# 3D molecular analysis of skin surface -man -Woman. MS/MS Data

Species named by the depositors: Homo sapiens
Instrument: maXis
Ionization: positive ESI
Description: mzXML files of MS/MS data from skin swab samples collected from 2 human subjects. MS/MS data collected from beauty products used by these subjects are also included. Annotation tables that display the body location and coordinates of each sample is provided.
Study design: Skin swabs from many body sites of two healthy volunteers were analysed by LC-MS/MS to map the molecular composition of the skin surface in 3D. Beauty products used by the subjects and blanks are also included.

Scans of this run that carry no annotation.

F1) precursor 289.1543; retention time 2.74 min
No.|m/z (Th)|Int.
1|105.016|859
2|106.089|703
3|134.121|859
4|177.115|687
5|185.016|640
6|189.114|781
7|196.124|718
8|203.995|703
9|218.866|515
10|218.919|375
11|219.075|828
12|220.961|843
13|225.121|890
14|245.161|750
15|245.891|578
16|250.974|500
17|251.943|453
18|255.066|750
19|273.218|890
20|286.955|593
21|287.130|703
22|287.154|999

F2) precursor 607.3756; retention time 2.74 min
No.|m/z (Th)|Int.
1|182.155|507
2|208.852|707
3|221.139|584
4|252.151|861
5|262.124|569
6|310.065|246
7|325.172|461
8|326.181|569
9|327.145|430
10|327.196|738
11|327.909|569
12|333.179|707
13|353.913|584
14|371.961|446
15|381.344|461
16|401.250|815
17|439.241|692
18|450.876|676
19|470.787|354
20|473.935|461
21|494.308|815
22|502.311|554
23|517.157|354
24|519.209|507
25|521.887|507
26|533.308|554
27|536.179|507
28|551.929|523
29|555.290|307
30|556.303|584
31|556.435|999
32|564.007|630
33|566.462|584
34|583.249|415
35|593.456|892
36|604.343|415

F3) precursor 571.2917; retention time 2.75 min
No.|m/z (Th)|Int.
1|145.091|835
2|159.987|805
3|239.044|671
4|254.142|701
5|311.239|760
6|409.039|194
7|425.121|194
8|474.841|462
9|483.018|582
10|498.839|402
11|512.890|417
12|535.902|268
13|542.481|999

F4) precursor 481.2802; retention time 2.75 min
No.|m/z (Th)|Int.
1|142.866|83
2|197.157|616
3|255.235|783
4|292.924|450
5|295.224|933
6|320.828|450
7|364.889|333
8|373.944|383
9|395.100|383
10|398.973|500
11|423.117|683
12|436.689|233
13|437.987|600
14|461.282|416
15|461.846|300
16|462.283|516
17|479.248|999

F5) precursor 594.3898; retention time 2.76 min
No.|m/z (Th)|Int.
1|133.089|118
2|177.113|86
3|189.108|103
4|215.123|89
5|221.138|231
6|240.150|133
7|265.167|80
8|277.166|372
9|278.166|92
10|283.165|118
11|294.868|101
12|309.196|115
13|321.926|136
14|339.202|124
15|358.204|148
16|456.934|145
17|476.520|101
18|481.056|95
19|489.300|106
20|494.865|121
21|494.994|130
22|497.800|77
23|511.256|109
24|521.128|151
25|533.317|89
26|534.319|92
27|535.317|106
28|538.429|83
29|574.713|89
30|577.348|999
31|578.348|943
32|580.326|127
33|582.091|83
34|582.562|83
35|587.398|115
36|591.910|95

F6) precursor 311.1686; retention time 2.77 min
No.|m/z (Th)|Int.
1|133.086|639
2|138.987|868
3|145.088|737
4|194.104|967
5|210.913|720
6|217.858|720
7|221.144|524
8|234.077|720
9|243.116|933
10|251.829|671
11|253.036|688
12|264.073|606
13|264.921|688
14|266.160|164
15|271.021|622
16|272.051|147
17|274.917|475
18|275.016|622
19|275.719|983
20|282.286|933
21|289.752|147
22|290.060|508
23|295.203|852
24|301.143|786
25|304.182|786
26|309.154|983
27|309.210|999

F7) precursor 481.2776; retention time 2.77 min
No.|m/z (Th)|Int.
1|185.045|531
2|231.058|312
3|317.012|604
4|320.204|156
5|334.972|572
6|343.064|323
7|370.830|323
8|390.113|385
9|392.360|187
10|392.699|333
11|403.972|343
12|409.353|437
13|416.842|520
14|439.905|312
15|456.151|385
16|464.252|416
17|466.256|416
18|479.238|302
19|479.269|999

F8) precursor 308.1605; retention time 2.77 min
No.|m/z (Th)|Int.
1|97.017|999
2|130.997|581
3|190.045|805
4|219.059|597
5|225.124|597
6|262.985|581
7|264.118|999
8|271.015|597
9|272.882|671
10|283.166|656
11|291.237|731
12|291.893|939
13|296.093|149
14|300.157|522

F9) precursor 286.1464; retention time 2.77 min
No.|m/z (Th)|Int.
1|95.020|670
2|131.001|591
3|133.086|999
4|144.105|434
5|155.979|539
6|160.060|579
7|197.996|591
8|229.947|513
9|233.068|552
10|234.921|579
11|236.137|158
12|239.007|421
13|239.195|250
14|244.041|829
15|244.242|579
16|244.993|315
17|247.240|565
18|251.081|460
19|261.001|579
20|263.078|342
21|269.027|368
22|269.066|657
23|277.171|605
24|284.268|500

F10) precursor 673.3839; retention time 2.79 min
No.|m/z (Th)|Int.
1|135.001|596
2|170.085|649
3|285.275|964
4|325.205|631
5|333.172|718
6|361.193|964
7|419.727|982
8|479.256|718
9|493.264|526
10|496.123|649
11|503.302|438
12|535.543|666
13|541.763|613
14|553.295|718
15|555.295|683
16|555.726|649
17|580.810|824
18|591.354|491
19|598.171|613
20|600.334|386
21|610.010|596
22|611.338|578
23|617.908|298
24|626.489|596
25|634.622|613
26|643.989|718
27|653.400|578
28|670.415|683
29|671.251|999
30|671.775|315

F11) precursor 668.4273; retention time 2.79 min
No.|m/z (Th)|Int.
1|99.044|341
2|133.084|85
3|156.974|147
4|189.109|310
5|289.171|465
6|365.208|302
7|372.856|356
8|395.222|472
9|399.057|170
10|406.985|302
11|473.316|287
12|485.812|201
13|545.957|356
14|550.280|240
15|551.308|449
16|566.964|178
17|569.315|999
18|569.378|279
19|570.322|318
20|570.395|271
21|577.329|93
22|599.340|349
23|600.325|263
24|601.070|256
25|613.923|186
26|621.310|163
27|622.329|403
28|624.936|294
29|649.378|240
30|651.385|798
31|652.394|372
32|652.845|147
33|655.553|209
34|655.853|163
35|664.980|263
36|666.053|147

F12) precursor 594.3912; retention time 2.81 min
No.|m/z (Th)|Int.
1|101.062|70
2|133.088|86
3|173.082|74
4|177.111|158
5|178.115|65
6|189.115|61
7|221.141|172
8|232.139|78
9|233.141|55
10|241.143|63
11|277.164|110
12|278.172|65
13|292.124|58
14|295.165|79
15|295.193|58
16|321.187|65
17|339.218|86
18|348.150|75
19|356.211|61
20|365.219|50
21|404.961|59
22|407.949|59
23|418.908|55
24|427.265|50
25|466.901|63
26|471.287|79
27|489.283|79
28|495.272|63
29|525.297|51
30|528.851|78
31|528.924|61
32|533.313|69
33|577.343|999
34|577.427|54
35|578.344|425
36|578.419|51

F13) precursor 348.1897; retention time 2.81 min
No.|m/z (Th)|Int.
1|133.084|763
2|134.084|581
3|176.103|872
4|199.179|818
5|230.943|872
6|233.934|854
7|239.229|636
8|268.062|636
9|284.161|872
10|284.281|182
11|308.259|872
12|316.056|890
13|327.127|999
14|327.916|545
15|337.186|799
16|338.169|854
17|344.248|163
18|345.157|799
19|346.159|981

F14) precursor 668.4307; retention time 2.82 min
No.|m/z (Th)|Int.
1|101.062|315
2|207.973|148
3|255.858|208
4|285.975|248
5|327.059|194
6|331.173|288
7|422.875|208
8|446.283|194
9|475.283|208
10|492.858|221
11|495.007|74
12|550.322|329
13|551.303|215
14|563.346|228
15|569.322|248
16|589.348|174
17|591.354|241
18|599.328|691
19|599.476|114
20|600.329|537
21|601.343|215
22|602.349|141
23|603.433|114
24|621.340|282
25|621.429|221
26|622.312|174
27|623.300|248
28|629.360|127
29|649.276|208
30|651.375|999
31|652.373|221
32|654.407|255
33|655.400|248
34|664.390|141
35|666.222|168
36|668.422|630

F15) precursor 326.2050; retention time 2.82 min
No.|m/z (Th)|Int.
1|133.084|437
2|165.045|294
3|187.089|339
4|189.051|339
5|198.010|232
6|198.116|518
7|207.116|473
8|226.179|375
9|229.127|107
10|242.979|357
11|249.130|384
12|253.854|89
13|266.263|223
14|267.271|357
15|268.277|143
16|273.154|419
17|283.169|259
18|285.094|401
19|285.277|999
20|286.283|268
21|295.176|125
22|303.031|401
23|303.177|170
24|303.284|419
25|307.254|116
26|319.144|330
27|324.061|508

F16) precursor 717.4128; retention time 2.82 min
No.|m/z (Th)|Int.
1|296.942|753
2|299.072|446
3|338.905|369
4|377.303|538
5|391.049|415
6|393.823|738
7|408.741|231
8|421.187|523
9|426.480|768
10|434.044|661
11|464.698|661
12|515.136|507
13|527.387|553
14|548.620|999
15|553.819|692
16|578.056|461
17|585.302|261
18|588.918|246
19|596.323|584
20|599.315|200
21|611.328|907
22|634.898|338
23|657.944|461
24|659.195|599
25|715.294|338
26|715.391|507

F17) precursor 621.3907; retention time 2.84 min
No.|m/z (Th)|Int.
1|114.100|999
2|133.087|564
3|177.116|806
4|183.953|725
5|189.122|773
6|190.116|661
7|219.125|806
8|221.135|564
9|233.147|741
10|234.132|515
11|245.940|838
12|265.167|467
13|267.935|451
14|279.801|515
15|292.924|531
16|327.196|531
17|339.202|612
18|346.992|580
19|358.223|515
20|383.224|596
21|394.068|596
22|402.239|531
23|445.258|838
24|471.269|757
25|474.295|467
26|484.887|515
27|496.185|531
28|533.312|515
29|533.436|580
30|540.805|838
31|549.221|515
32|549.664|483
33|566.822|725
34|567.580|515
35|577.324|612
36|582.994|709

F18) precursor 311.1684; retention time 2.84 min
No.|m/z (Th)|Int.
1|122.969|626
2|133.084|680
3|151.857|80
4|159.078|706
5|192.105|999
6|195.134|506
7|236.146|586
8|239.142|639
9|249.268|307
10|258.858|480
11|263.075|413
12|267.160|373
13|269.154|480
14|270.949|560
15|278.903|266
16|280.167|586
17|287.098|466
18|289.051|599
19|293.176|586
20|300.167|493
21|308.141|586

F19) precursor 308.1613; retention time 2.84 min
No.|m/z (Th)|Int.
1|127.035|295
2|145.019|521
3|150.035|915
4|189.045|464
5|198.113|746
6|200.856|422
7|201.957|703
8|225.115|675
9|233.074|436
10|239.150|605
11|245.145|619
12|258.951|717
13|263.075|521
14|269.076|422
15|269.883|647
16|276.089|703
17|277.103|717
18|286.082|915
19|300.165|999
20|303.107|788

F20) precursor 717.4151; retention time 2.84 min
No.|m/z (Th)|Int.
1|177.115|696
2|196.186|321
3|261.963|410
4|271.077|999
5|281.003|927
6|289.139|714
7|319.212|553
8|399.852|589
9|420.947|535
10|422.937|785
11|438.153|642
12|472.299|749
13|523.279|446
14|573.006|589
15|574.126|678
16|577.611|196
17|589.869|500
18|604.279|624
19|605.243|731
20|608.969|428
21|613.021|500
22|644.323|464
23|646.349|678
24|665.786|624
25|675.250|464
26|678.345|696
27|680.414|464
28|697.418|535
29|715.280|535

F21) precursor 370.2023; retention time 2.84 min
No.|m/z (Th)|Int.
1|208.889|290
2|238.042|322
3|243.109|580
4|263.146|612
5|270.053|644
6|289.038|661
7|297.186|935
8|305.377|741
9|308.336|322
10|313.356|596
11|314.216|596
12|317.161|532
13|324.333|467
14|328.680|612
15|346.237|500
16|349.350|725
17|359.195|773
18|359.696|854
19|360.055|435
20|360.153|564
21|360.898|258
22|367.180|902
23|367.688|999
24|368.401|596

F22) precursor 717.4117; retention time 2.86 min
No.|m/z (Th)|Int.
1|261.133|397
2|287.852|551
3|313.941|474
4|327.916|448
5|337.332|295
6|350.954|640
7|357.041|743
8|421.208|525
9|430.933|525
10|451.020|807
11|496.247|269
12|524.882|436
13|545.056|295
14|551.466|577
15|555.304|461
16|555.468|423
17|595.323|320
18|613.499|423
19|653.974|179
20|654.041|128
21|654.641|102
22|661.972|743
23|666.453|512
24|680.700|563
25|690.076|628
26|696.420|500
27|697.402|179
28|697.607|372
29|712.133|231
30|713.971|141
31|714.445|333
32|714.498|282
33|715.216|231
34|715.298|999
35|715.631|154

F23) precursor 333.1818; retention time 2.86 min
No.|m/z (Th)|Int.
1|162.961|517
2|170.945|551
3|171.002|77
4|197.078|405
5|199.159|413
6|210.079|43
7|220.051|336
8|226.955|121
9|233.947|430
10|264.940|215
11|269.151|465
12|271.870|319
13|275.197|327
14|290.884|327
15|294.079|517
16|313.269|336
17|322.178|964
18|322.680|456
19|326.994|559
20|330.665|999
21|331.082|456
22|331.158|577

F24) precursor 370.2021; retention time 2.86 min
No.|m/z (Th)|Int.
1|101.056|299
2|145.093|279
3|149.133|326
4|197.079|530
5|198.084|333
6|204.086|353
7|218.116|292
8|233.864|190
9|236.957|279
10|243.137|285
11|297.979|299
12|304.134|224
13|307.160|231
14|309.210|333
15|327.116|333
16|333.666|374
17|337.182|679
18|341.224|211
19|345.049|197
20|350.101|326
21|352.186|211
22|352.219|340
23|353.198|204
24|355.896|299
25|359.196|999
26|359.696|224
27|360.195|285
28|360.671|313
29|367.679|367
30|368.193|455
31|368.279|340

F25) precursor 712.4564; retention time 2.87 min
No.|m/z (Th)|Int.
1|133.084|411
2|135.005|523
3|215.141|252
4|233.134|290
5|314.188|290
6|329.962|402
7|342.290|205
8|355.854|345
9|373.275|514
10|402.298|290
11|415.263|476
12|422.912|327
13|426.911|243
14|443.936|290
15|542.773|364
16|543.218|280
17|612.411|411
18|613.287|373
19|613.338|906
20|614.359|467
21|617.685|308
22|625.831|261
23|635.404|308
24|636.072|485
25|643.344|290
26|643.389|280
27|644.348|205
28|646.117|318
29|655.573|467
30|665.324|252
31|687.543|336
32|695.418|999
33|695.648|383
34|696.435|233
35|697.433|691
36|712.453|336

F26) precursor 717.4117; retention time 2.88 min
No.|m/z (Th)|Int.
1|133.082|538
2|140.073|96
3|201.020|749
4|209.111|768
5|298.322|231
6|299.840|730
7|354.920|615
8|364.820|864
9|398.091|615
10|439.100|403
11|441.295|999
12|493.269|768
13|539.205|730
14|558.196|884
15|562.138|653
16|590.875|576
17|595.333|788
18|596.329|519
19|600.885|327
20|606.213|596
21|612.199|730
22|619.219|480
23|643.349|480
24|655.925|634
25|658.833|672
26|662.525|365
27|663.460|96
28|673.375|653
29|684.557|672
30|697.418|864
31|714.440|634
32|715.299|653
33|715.365|519
34|715.445|941
35|715.881|384

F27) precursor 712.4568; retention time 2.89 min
No.|m/z (Th)|Int.
1|207.930|295
2|303.725|193
3|332.790|301
4|342.953|170
5|347.938|136
6|383.247|261
7|392.971|176
8|499.786|119
9|524.759|62
10|533.161|255
11|533.611|284
12|542.931|176
13|562.921|102
14|605.601|284
15|613.343|375
16|614.323|148
17|614.357|131
18|620.061|136
19|624.096|199
20|627.112|148
21|641.336|182
22|641.931|199
23|643.341|204
24|644.355|199
25|644.631|131
26|645.071|153
27|646.355|153
28|650.509|108
29|666.346|193
30|693.991|267
31|695.412|999
32|695.612|193
33|696.417|431
34|697.460|170
35|698.406|102
36|709.237|170

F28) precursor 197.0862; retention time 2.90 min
No.|m/z (Th)|Int.
1|133.068|958
2|152.942|604
3|158.002|895
4|176.988|895
5|182.954|999

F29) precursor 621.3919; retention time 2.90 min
No.|m/z (Th)|Int.
1|133.082|595
2|177.112|476
3|189.112|952
4|190.116|416
5|195.121|678
6|215.120|476
7|221.143|630
8|228.883|571
9|233.139|999
10|236.960|512
11|252.154|487
12|265.170|428
13|274.887|381
14|277.161|547
15|279.179|404
16|279.984|345
17|284.993|369
18|297.179|535
19|321.191|512
20|322.208|583
21|346.811|487
22|357.143|571
23|357.786|345
24|365.216|559
25|383.243|452
26|401.230|476
27|402.239|392
28|409.240|487
29|414.040|487
30|427.248|654
31|523.306|381
32|533.303|452
33|535.916|476
34|577.334|428
35|602.705|535
36|603.345|452

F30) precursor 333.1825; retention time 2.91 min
No.|m/z (Th)|Int.
1|100.130|571
2|133.087|999
3|149.009|494
4|157.081|669
5|189.111|615
6|195.109|702
7|196.105|571
8|230.892|340
9|234.940|362
10|245.089|516
11|247.130|549
12|269.141|439
13|271.002|538
14|277.161|571
15|287.997|472
16|295.174|494
17|308.902|351
18|313.215|417
19|313.257|373
20|317.277|362
21|322.179|637
22|322.674|713
23|323.170|406
24|330.663|560
25|331.058|395
26|331.097|428
27|331.172|801
28|331.208|340
29|331.257|362

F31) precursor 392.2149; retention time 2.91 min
No.|m/z (Th)|Int.
1|133.086|295
2|135.012|396
3|177.115|275
4|185.007|275
5|211.063|302
6|233.141|396
7|251.100|349
8|260.937|335
9|262.143|469
10|265.018|429
11|281.123|355
12|297.165|268
13|306.174|255
14|307.170|275
15|310.215|255
16|313.204|241
17|317.161|342
18|327.120|241
19|335.165|228
20|348.395|503
21|355.175|228
22|355.674|275
23|356.185|308
24|359.791|201
25|379.187|282
26|380.983|275
27|381.219|999
28|381.718|295
29|382.207|255
30|383.215|255
31|384.116|382
32|385.724|208
33|389.194|396
34|389.249|295
35|389.708|295
36|390.196|429

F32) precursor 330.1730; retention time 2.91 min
No.|m/z (Th)|Int.
1|133.085|519
2|134.091|658
3|145.088|519
4|189.051|342
5|194.914|455
6|195.120|594
7|236.143|569
8|243.898|544
9|247.140|658
10|261.039|544
11|266.894|291
12|268.052|430
13|273.260|228
14|276.833|342
15|288.088|531
16|289.935|278
17|291.095|658
18|305.148|342
19|311.179|582
20|313.187|405
21|322.179|999
22|322.676|519
23|324.183|695

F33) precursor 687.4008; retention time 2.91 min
No.|m/z (Th)|Int.
1|133.086|518
2|177.113|999
3|178.120|925
4|233.065|777
5|242.911|629
6|266.871|833
7|303.194|407
8|306.160|407
9|331.691|407
10|352.768|425
11|389.206|518
12|405.213|851
13|443.823|759
14|446.829|925
15|519.957|333
16|533.776|444
17|539.011|462
18|551.737|666
19|555.238|611
20|589.811|240
21|594.998|537
22|612.952|500
23|618.516|999
24|640.792|851
25|665.365|925
26|666.394|703
27|666.408|944
28|667.398|537
29|667.406|722
30|668.530|611
31|675.953|425
32|677.413|425
33|683.431|944
34|684.219|314
35|684.424|666
36|685.359|444

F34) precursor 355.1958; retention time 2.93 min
No.|m/z (Th)|Int.
1|105.044|53
2|189.081|253
3|233.098|333
4|237.045|300
5|258.913|193
6|288.142|213
7|291.146|306
8|296.086|286
9|297.240|206
10|298.308|186
11|313.201|200
12|344.187|899
13|344.693|999
14|345.696|180
15|345.785|107
16|349.171|366
17|352.683|366
18|353.019|173
19|353.194|453
20|353.247|206
21|353.677|413

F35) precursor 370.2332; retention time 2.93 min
No.|m/z (Th)|Int.
1|123.119|558
2|133.082|602
3|163.095|602
4|164.917|779
5|177.110|529
6|183.061|220
7|197.081|661
8|214.129|588
9|221.142|558
10|229.136|867
11|229.181|529
12|242.136|602
13|250.001|808
14|258.154|720
15|259.150|588
16|295.177|999
17|325.980|500
18|334.185|823
19|345.230|544
20|348.198|808
21|351.200|411
22|352.966|558
23|354.995|191
24|359.191|691
25|359.391|235
26|359.692|558
27|368.092|470
28|368.382|353

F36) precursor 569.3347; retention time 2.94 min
No.|m/z (Th)|Int.
1|142.058|256
2|271.064|999
3|312.986|461
4|313.937|563
5|317.058|781
6|353.030|435
7|359.263|435
8|418.859|397
9|445.947|294
10|446.434|141
11|448.176|512
12|454.457|486
13|468.971|602
14|477.024|346
15|480.075|512
16|484.904|794
17|486.369|64
18|501.179|589
19|507.097|423
20|530.110|691
21|532.967|461
22|537.990|320
23|549.333|525

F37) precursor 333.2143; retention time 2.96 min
No.|m/z (Th)|Int.
1|89.062|579
2|133.083|874
3|149.033|465
4|158.922|397
5|171.098|488
6|177.110|999
7|192.124|545
8|195.120|568
9|214.132|488
10|215.131|500
11|220.021|454
12|236.140|374
13|247.009|500
14|250.968|341
15|251.021|443
16|252.183|341
17|256.052|284
18|258.116|443
19|259.146|272
20|265.161|443
21|272.005|647
22|283.182|409
23|284.117|602
24|289.133|500
25|291.000|329
26|291.023|590
27|293.033|670
28|295.172|374
29|295.220|465
30|297.186|511
31|298.999|238
32|300.167|545
33|309.193|545
34|313.180|386
35|322.680|545

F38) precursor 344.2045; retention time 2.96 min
No.|m/z (Th)|Int.
1|155.103|722
2|160.995|832
3|172.089|750
4|173.865|472
5|179.014|610
6|200.988|444
7|214.211|264
8|215.024|527
9|220.004|638
10|221.041|708
11|221.979|541
12|222.056|513
13|225.122|916
14|238.045|500
15|239.045|625
16|239.142|375
17|267.199|652
18|283.027|375
19|285.090|597
20|301.029|610
21|304.043|500
22|305.022|388
23|305.085|444
24|319.066|666
25|323.216|486
26|323.996|388
27|327.202|999
28|332.903|625
29|333.713|722
30|336.145|208
31|342.114|361
32|342.204|541

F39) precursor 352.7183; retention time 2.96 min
No.|m/z (Th)|Int.
1|107.085|147
2|123.046|231
3|133.084|322
4|181.093|226
5|207.050|231
6|263.081|215
7|286.139|288
8|287.140|215
9|292.002|198
10|295.097|260
11|296.151|277
12|305.064|198
13|308.158|310
14|310.022|209
15|312.902|215
16|313.204|288
17|321.127|254
18|322.680|293
19|330.034|192
20|333.197|203
21|333.202|260
22|333.216|384
23|333.698|277
24|334.214|277
25|339.220|271
26|340.757|265
27|344.193|999
28|344.693|192
29|345.696|322
30|349.179|282
31|350.407|175
32|351.051|305

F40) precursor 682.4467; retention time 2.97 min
No.|m/z (Th)|Int.
1|179.006|264
2|208.950|392
3|223.137|460
4|225.817|245
5|233.141|274
6|234.967|362
7|239.145|431
8|261.043|333
9|266.179|500
10|294.240|343
11|311.847|509
12|321.191|353
13|338.886|323
14|339.202|264
15|345.182|333
16|368.806|402
17|378.176|568
18|382.028|421
19|383.227|323
20|427.244|274
21|437.204|333
22|497.098|353
23|504.690|441
24|512.957|353
25|558.031|372
26|562.944|255
27|567.978|362
28|571.117|304
29|580.992|264
30|617.289|304
31|622.391|333
32|634.883|313
33|665.395|999
34|666.396|353
35|667.383|323
36|678.899|313
